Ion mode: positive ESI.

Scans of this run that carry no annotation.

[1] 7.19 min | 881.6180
133.0809  0.014, 283.2623  0.024, 309.2786  0.032, 310.2785  0.009, 467.3676  0.009, 557.2875  0.007, 820.5502  0.015, 877.5479  0.031, 877.5769  0.031, 877.6669  0.019, 878.0549  0.008, 878.5479  0.031, 879.5844  0.033, 881.6155  1.000

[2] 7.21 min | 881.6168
133.0822  0.006, 177.1125  0.007, 215.1276  0.007, 283.2645  0.009, 309.2774  0.008, 310.2876  0.007, 877.5488  0.032, 877.6617  0.019, 878.5625  0.021, 878.6265  0.012, 879.4825  0.007, 879.5656  0.030, 879.5996  0.024, 881.6171  1.000

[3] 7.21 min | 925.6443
133.0859  0.010, 177.1095  0.015, 199.1346  0.007, 283.2594  0.011, 309.2794  0.021, 311.2863  0.009, 921.5790  0.025, 921.6855  0.029, 922.0146  0.009, 922.5679  0.017, 922.6872  0.015, 923.5801  0.026, 924.0508  0.009, 925.6420  1.000

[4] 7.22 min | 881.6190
89.0592  0.013, 133.0883  0.014, 309.2794  0.012, 310.2785  0.009, 467.3747  0.007, 877.5547  0.027, 877.6621  0.013, 878.0363  0.011, 878.5902  0.025, 878.6812  0.008, 879.5368  0.011, 879.5797  0.012, 879.6018  0.012, 881.6164  1.000

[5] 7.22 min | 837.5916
177.1137  0.006, 283.2615  0.024, 309.2805  0.018, 311.3008  0.008, 347.2103  0.007, 467.3432  0.006, 833.4461  0.007, 833.5222  0.038, 833.6449  0.006, 834.0300  0.015, 834.5222  0.035, 835.5671  0.019, 835.6414  0.006, 837.5898  1.000

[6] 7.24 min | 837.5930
184.0723  0.009, 215.1299  0.005, 297.2828  0.010, 309.2712  0.006, 311.2942  0.008, 321.2429  0.005, 833.0202  0.005, 833.5140  0.031, 833.6393  0.012, 834.0054  0.009, 834.5292  0.020, 835.5124  0.009, 835.5636  0.025, 837.5912  1.000

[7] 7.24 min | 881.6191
89.0592  0.009, 283.2730  0.007, 309.2811  0.016, 310.2812  0.008, 877.5425  0.026, 877.5999  0.010, 877.6648  0.021, 878.0544  0.009, 878.5374  0.017, 878.6058  0.009, 878.6655  0.009, 879.5735  0.022, 880.0359  0.006, 881.6173  1.000

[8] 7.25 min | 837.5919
89.0601  0.007, 283.2635  0.015, 309.2764  0.009, 833.5169  0.014, 833.5820  0.006, 833.6379  0.008, 834.0007  0.008, 834.4484  0.007, 834.5237  0.010, 834.6374  0.012, 835.0216  0.006, 835.5309  0.029, 835.5903  0.019, 837.5918  1.000

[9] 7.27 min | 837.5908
133.0879  0.007, 283.2675  0.006, 309.2927  0.007, 833.4662  0.013, 833.5446  0.012, 833.6346  0.006, 833.9999  0.010, 834.5188  0.009, 834.6368  0.008, 835.5261  0.026, 835.5795  0.015, 836.0110  0.005, 837.5905  1.000

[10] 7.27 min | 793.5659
89.0582  0.006, 133.0860  0.008, 283.2614  0.010, 297.2773  0.006, 309.2836  0.007, 789.4935  0.013, 789.5428  0.010, 789.9850  0.009, 790.4968  0.016, 790.6006  0.012, 790.6450  0.006, 791.5435  0.019, 791.9629  0.008, 793.5632  1.000

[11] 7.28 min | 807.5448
184.0719  0.008, 283.2635  0.008, 284.2695  0.009, 551.2968  0.008, 803.5054  0.013, 803.5942  0.011, 804.5106  0.016, 805.5342  0.015, 807.5444  1.000

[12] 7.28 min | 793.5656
89.0591  0.007, 133.0848  0.009, 184.0732  0.008, 283.2662  0.010, 312.2878  0.006, 735.5439  0.006, 789.4899  0.020, 789.6147  0.008, 790.0065  0.017, 790.4979  0.014, 791.0057  0.007, 791.5248  0.023, 793.5647  1.000

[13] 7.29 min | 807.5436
184.0713  0.010, 283.2661  0.012, 285.2689  0.006, 311.2919  0.005, 551.3057  0.007, 803.5170  0.010, 803.5905  0.011, 804.5162  0.019, 805.0115  0.006, 805.5137  0.014, 807.5449  1.000

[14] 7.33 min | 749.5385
89.0573  0.008, 133.0875  0.010, 177.1148  0.008, 188.1045  0.006, 309.2766  0.008, 311.2936  0.015, 745.4824  0.006, 745.5886  0.005, 745.9760  0.010, 746.4797  0.007, 746.5854  0.010, 747.4705  0.017, 747.5147  0.023, 749.5378  1.000

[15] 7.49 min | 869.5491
89.0580  0.021, 133.0855  0.038, 177.1108  0.030, 221.1371  0.022, 311.2951  0.283, 312.2989  0.089, 313.3167  0.018, 411.3001  0.017, 837.0422  0.024, 865.5971  0.094, 866.5955  0.080, 867.0676  0.174, 867.5659  0.121, 869.5440  1.000

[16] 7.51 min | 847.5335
89.0584  0.047, 133.0853  0.048, 177.1122  0.061, 199.1290  0.024, 311.2479  0.018, 311.2948  0.351, 312.2980  0.080, 815.0223  0.019, 815.5334  0.020, 843.5849  0.016, 844.5502  0.017, 845.0540  0.114, 845.5502  0.176, 847.5312  1.000

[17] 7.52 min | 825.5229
89.0594  0.029, 133.0850  0.044, 177.1106  0.031, 309.2760  0.029, 311.2948  0.332, 312.2975  0.086, 313.3014  0.022, 821.5654  0.079, 822.5162  0.019, 822.5649  0.044, 822.5983  0.045, 823.0391  0.122, 823.5424  0.158, 825.5173  1.000

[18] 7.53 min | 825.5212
89.0587  0.030, 133.0845  0.067, 177.1117  0.032, 221.1389  0.028, 311.2954  0.332, 312.2964  0.078, 792.5092  0.022, 793.0174  0.033, 821.5592  0.112, 822.0185  0.020, 822.5697  0.080, 823.0398  0.141, 823.5470  0.147, 825.5186  1.000

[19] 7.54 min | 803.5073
89.0601  0.019, 133.0852  0.024, 177.1124  0.026, 221.1390  0.021, 311.2953  0.342, 312.2992  0.063, 313.3005  0.018, 771.0048  0.017, 792.5126  0.017, 793.0175  0.015, 800.4927  0.028, 801.0262  0.152, 801.5303  0.177, 803.5054  1.000

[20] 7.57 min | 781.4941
89.0586  0.020, 133.0868  0.055, 177.1105  0.029, 265.1622  0.018, 311.2943  0.272, 312.2946  0.063, 313.2983  0.019, 748.9826  0.024, 771.0038  0.016, 777.5365  0.164, 778.5353  0.120, 779.0154  0.129, 779.5200  0.156, 781.4924  1.000

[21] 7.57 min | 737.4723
89.0596  0.034, 133.0852  0.038, 177.1128  0.069, 221.1433  0.019, 243.1502  0.016, 309.2804  0.022, 311.2945  0.334, 312.2972  0.065, 733.5392  0.055, 734.4505  0.022, 734.5149  0.058, 734.9860  0.144, 735.4905  0.120, 737.4654  1.000

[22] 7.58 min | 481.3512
481.3500  1.000, 481.8249  0.029

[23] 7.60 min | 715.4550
89.0597  0.023, 133.0849  0.025, 177.1125  0.034, 221.1382  0.015, 243.1561  0.011, 265.1671  0.011, 311.2946  0.245, 312.2977  0.043, 704.4730  0.012, 704.9618  0.013, 712.4498  0.013, 712.9764  0.131, 713.4778  0.118, 715.4521  1.000

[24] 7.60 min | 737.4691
89.0596  0.046, 133.0874  0.040, 177.1106  0.018, 221.1451  0.015, 243.1480  0.016, 311.2948  0.345, 312.2985  0.057, 726.4743  0.021, 726.9750  0.018, 733.5079  0.082, 734.5084  0.122, 734.9840  0.170, 735.5002  0.117, 737.4656  1.000

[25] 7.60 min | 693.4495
89.0606  0.026, 131.0690  0.017, 133.0866  0.040, 177.1116  0.073, 221.1401  0.027, 283.2647  0.020, 311.2957  0.397, 312.2985  0.083, 689.5147  0.040, 690.4440  0.039, 690.5038  0.071, 690.9580  0.107, 691.4681  0.139, 693.4401  1.000

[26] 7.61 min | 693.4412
89.0582  0.022, 133.0861  0.028, 177.1121  0.031, 221.1378  0.019, 311.2951  0.201, 312.2985  0.074, 682.4513  0.020, 682.9467  0.014, 689.4804  0.042, 689.9135  0.011, 690.4845  0.074, 690.9638  0.125, 691.4604  0.098, 693.4404  1.000

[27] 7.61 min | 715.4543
89.0596  0.016, 133.0869  0.034, 177.1140  0.025, 297.2843  0.012, 311.2958  0.284, 312.3000  0.059, 313.3023  0.014, 353.2216  0.013, 704.4655  0.013, 704.9629  0.013, 712.4390  0.017, 712.9717  0.102, 713.4800  0.094, 715.4538  1.000

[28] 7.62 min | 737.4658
133.0834  0.013, 177.1129  0.011, 221.1394  0.015, 254.1411  0.020, 267.2738  0.011, 311.2937  0.212, 312.2995  0.079, 313.2997  0.010, 733.5092  0.105, 734.5106  0.143, 734.9876  0.073, 735.4092  0.010, 735.4980  0.107, 737.4669  1.000

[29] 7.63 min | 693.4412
89.0584  0.021, 133.0857  0.044, 177.1118  0.024, 221.1370  0.021, 311.2944  0.232, 312.2982  0.060, 682.4466  0.018, 682.9449  0.019, 689.4815  0.060, 690.4266  0.013, 690.4882  0.086, 690.9612  0.125, 691.4637  0.105, 693.4398  1.000

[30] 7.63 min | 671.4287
89.0598  0.012, 133.0857  0.023, 144.0751  0.014, 177.1104  0.023, 265.1691  0.015, 309.2787  0.011, 311.2945  0.249, 312.2986  0.043, 321.2381  0.012, 660.4410  0.012, 668.4277  0.013, 668.9485  0.090, 669.4532  0.054, 671.4265  1.000

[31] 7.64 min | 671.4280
89.0606  0.027, 133.0853  0.027, 177.1114  0.023, 199.1272  0.010, 221.1382  0.014, 311.2945  0.219, 312.2979  0.076, 660.4422  0.028, 660.9358  0.012, 667.9130  0.012, 668.4181  0.014, 668.9461  0.123, 669.4525  0.099, 671.4274  1.000

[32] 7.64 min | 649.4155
89.0594  0.028, 133.0846  0.032, 177.1127  0.022, 221.1369  0.016, 309.2816  0.017, 311.2948  0.243, 312.2962  0.054, 638.4240  0.023, 645.4584  0.022, 646.4105  0.025, 646.4623  0.090, 646.9365  0.075, 647.4476  0.078, 649.4129  1.000

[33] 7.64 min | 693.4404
89.0585  0.037, 133.0875  0.031, 175.0958  0.013, 177.1131  0.019, 309.2815  0.018, 311.2963  0.193, 312.2977  0.066, 313.2976  0.011, 682.4448  0.022, 689.4930  0.059, 690.4857  0.152, 690.9612  0.156, 691.4720  0.144, 693.4402  1.000

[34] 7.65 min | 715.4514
89.0593  0.036, 177.1122  0.016, 298.1649  0.017, 309.2795  0.014, 311.2938  0.214, 312.2940  0.073, 704.9730  0.028, 711.5209  0.015, 712.4359  0.035, 712.5145  0.017, 712.9725  0.167, 713.4750  0.131, 713.5356  0.020, 715.4539  1.000

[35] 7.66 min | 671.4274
89.0609  0.020, 133.0871  0.022, 177.1153  0.038, 243.1517  0.012, 311.2943  0.246, 312.3008  0.068, 313.2979  0.023, 387.2717  0.015, 651.4406  0.011, 660.4408  0.021, 668.4146  0.016, 668.9484  0.072, 669.4496  0.080, 671.4271  1.000

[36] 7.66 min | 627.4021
89.0588  0.045, 133.0872  0.028, 155.0958  0.016, 177.1113  0.013, 283.2640  0.018, 297.2802  0.013, 311.2961  0.309, 312.2975  0.057, 616.4181  0.017, 624.0285  0.055, 624.3995  0.025, 624.9227  0.044, 625.4255  0.051, 627.4019  1.000

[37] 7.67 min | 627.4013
89.0589  0.021, 133.0853  0.024, 221.1370  0.019, 311.2950  0.237, 312.2961  0.044, 439.3528  0.013, 616.4138  0.013, 616.9116  0.011, 623.8857  0.014, 624.0287  0.037, 624.3880  0.018, 624.9188  0.078, 625.4255  0.058, 627.4011  1.000

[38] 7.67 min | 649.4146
89.0603  0.025, 117.0903  0.013, 133.0869  0.029, 177.1111  0.016, 233.1733  0.018, 311.2939  0.208, 312.2970  0.066, 638.9263  0.013, 645.4594  0.035, 646.3997  0.015, 646.4587  0.170, 646.9351  0.076, 647.4504  0.091, 649.4138  1.000

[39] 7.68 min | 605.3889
89.0581  0.026, 133.0890  0.018, 177.1097  0.022, 311.2941  0.215, 312.2969  0.038, 594.3890  0.016, 594.8974  0.013, 601.4269  0.015, 602.4305  0.110, 602.9078  0.056, 603.3776  0.040, 603.4169  0.044, 603.8754  0.021, 605.3873  1.000

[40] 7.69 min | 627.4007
89.0569  0.018, 133.0844  0.034, 177.1122  0.020, 311.2943  0.218, 312.2975  0.064, 313.3047  0.019, 616.4113  0.016, 616.9153  0.019, 624.0393  0.049, 624.3990  0.018, 624.9222  0.043, 625.0493  0.018, 625.4253  0.058, 627.4012  1.000

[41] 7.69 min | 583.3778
89.0581  0.025, 124.0812  0.014, 133.0854  0.033, 177.1106  0.036, 265.1708  0.012, 297.2750  0.016, 311.2943  0.286, 312.2976  0.098, 313.3018  0.013, 572.3751  0.024, 580.8986  0.029, 581.3643  0.087, 581.8600  0.034, 583.3748  1.000

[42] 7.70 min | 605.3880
89.0584  0.017, 133.0876  0.017, 283.2662  0.012, 311.2940  0.235, 312.3004  0.051, 313.3002  0.011, 461.2702  0.010, 594.3966  0.026, 594.8877  0.023, 602.4322  0.119, 602.9074  0.021, 603.3717  0.043, 603.4390  0.052, 605.3875  1.000

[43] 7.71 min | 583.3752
89.0583  0.020, 133.0854  0.030, 155.0979  0.018, 177.1136  0.015, 311.2963  0.205, 312.2960  0.041, 572.3833  0.021, 572.8892  0.016, 573.8915  0.009, 580.3655  0.009, 580.8955  0.031, 581.3627  0.044, 581.8596  0.018, 583.3738  1.000

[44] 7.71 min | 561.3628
89.0609  0.022, 133.0843  0.038, 177.1112  0.039, 265.1689  0.016, 311.2958  0.256, 312.2971  0.060, 313.3073  0.017, 557.4514  0.017, 558.3479  0.018, 558.4029  0.089, 559.3546  0.076, 559.4181  0.035, 559.8510  0.023, 561.3622  1.000

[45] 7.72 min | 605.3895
89.0579  0.023, 133.0869  0.034, 177.1127  0.020, 199.1243  0.032, 221.1380  0.023, 311.2948  0.182, 312.2986  0.053, 594.9001  0.018, 602.4312  0.096, 602.4824  0.026, 602.9131  0.038, 603.4211  0.049, 603.4405  0.063, 605.3876  1.000

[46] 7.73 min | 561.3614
85.1021  0.016, 89.0582  0.024, 133.0861  0.030, 177.1088  0.016, 311.2954  0.189, 312.3002  0.053, 558.3543  0.023, 558.4090  0.052, 558.8856  0.019, 559.3503  0.033, 559.3828  0.034, 559.4107  0.036, 559.8500  0.024, 561.3616  1.000

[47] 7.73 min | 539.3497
89.0601  0.062, 133.0866  0.036, 177.1120  0.036, 221.1375  0.014, 275.1040  0.011, 297.2826  0.015, 311.2961  0.276, 312.2986  0.055, 528.3627  0.025, 536.3474  0.015, 536.8657  0.011, 537.3355  0.079, 537.8353  0.022, 539.3487  1.000

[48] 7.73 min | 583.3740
133.0859  0.020, 177.1129  0.019, 221.1373  0.012, 286.2035  0.012, 311.2964  0.229, 312.2924  0.046, 321.7370  0.011, 572.3857  0.012, 580.3671  0.018, 580.8813  0.028, 581.3516  0.017, 581.3987  0.053, 581.8671  0.018, 583.3745  1.000

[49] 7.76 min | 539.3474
85.0987  0.014, 89.0583  0.017, 133.0844  0.044, 155.0948  0.017, 177.1114  0.046, 199.1291  0.018, 221.1323  0.012, 311.2939  0.206, 312.2968  0.076, 477.0116  0.011, 528.8622  0.015, 537.3345  0.030, 537.3727  0.039, 539.3466  1.000

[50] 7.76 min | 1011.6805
215.1270  0.006, 311.2949  0.024, 312.2980  0.018, 1007.6558  0.092, 1007.7246  0.022, 1008.6537  0.061, 1009.5839  0.007, 1009.6584  0.031, 1011.6799  1.000

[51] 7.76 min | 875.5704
151.1101  0.012, 199.1373  0.008, 283.2643  0.013, 310.2805  0.007, 311.2944  0.053, 312.2988  0.018, 591.2907  0.007, 871.0144  0.009, 871.5654  0.010, 872.0381  0.008, 872.5244  0.010, 872.5729  0.026, 873.5837  0.025, 875.5700  1.000

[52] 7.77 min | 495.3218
85.1022  0.015, 89.0607  0.031, 123.1212  0.022, 133.0843  0.065, 147.1040  0.021, 177.1154  0.023, 221.1302  0.015, 283.2644  0.015, 311.2954  0.264, 312.2934  0.023, 453.3366  0.028, 493.3229  0.053, 493.8108  0.030, 495.3207  1.000

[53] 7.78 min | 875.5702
133.0839  0.011, 283.2637  0.010, 309.2780  0.011, 311.2931  0.077, 312.2973  0.033, 445.3693  0.019, 871.5285  0.011, 871.5864  0.018, 872.0571  0.016, 872.5533  0.016, 872.6179  0.013, 873.4987  0.013, 873.5541  0.040, 875.5687  1.000

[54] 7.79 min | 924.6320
639.3580  0.018, 920.6020  0.084, 921.6011  0.051, 922.6077  0.021, 924.6308  1.000

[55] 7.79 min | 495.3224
89.0586  0.070, 133.0854  0.026, 155.0956  0.011, 177.1124  0.025, 221.1417  0.015, 298.2754  0.011, 311.2946  0.216, 312.2931  0.061, 453.3342  0.016, 469.3642  0.014, 492.3803  0.010, 493.3203  0.028, 493.8088  0.010, 495.3208  1.000

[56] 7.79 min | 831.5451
227.1099  0.013, 309.2799  0.015, 311.2951  0.051, 526.8242  0.013, 826.5279  0.011, 827.5547  0.021, 828.0003  0.012, 828.5240  0.027, 828.5766  0.023, 829.4999  0.024, 829.5425  0.032, 829.5833  0.039, 830.0186  0.016, 831.5446  1.000

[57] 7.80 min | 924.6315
311.2935  0.012, 639.3534  0.014, 920.5985  0.033, 920.6629  0.011, 921.6043  0.029, 922.6053  0.016, 924.6315  1.000

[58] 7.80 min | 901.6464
85.1001  0.018, 89.0586  0.060, 90.0627  0.025, 133.0864  0.046, 175.0982  0.025, 311.2949  1.000, 312.2976  0.216, 313.3026  0.030, 485.2983  0.017, 725.4423  0.017, 897.6119  0.072, 898.6265  0.052, 899.5847  0.037, 901.6486  0.207

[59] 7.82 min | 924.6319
311.2938  0.018, 312.3004  0.015, 639.3595  0.020, 920.5879  0.021, 921.6006  0.025, 922.6160  0.016, 924.6298  1.000

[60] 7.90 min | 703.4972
419.2254  0.008, 703.4976  1.000
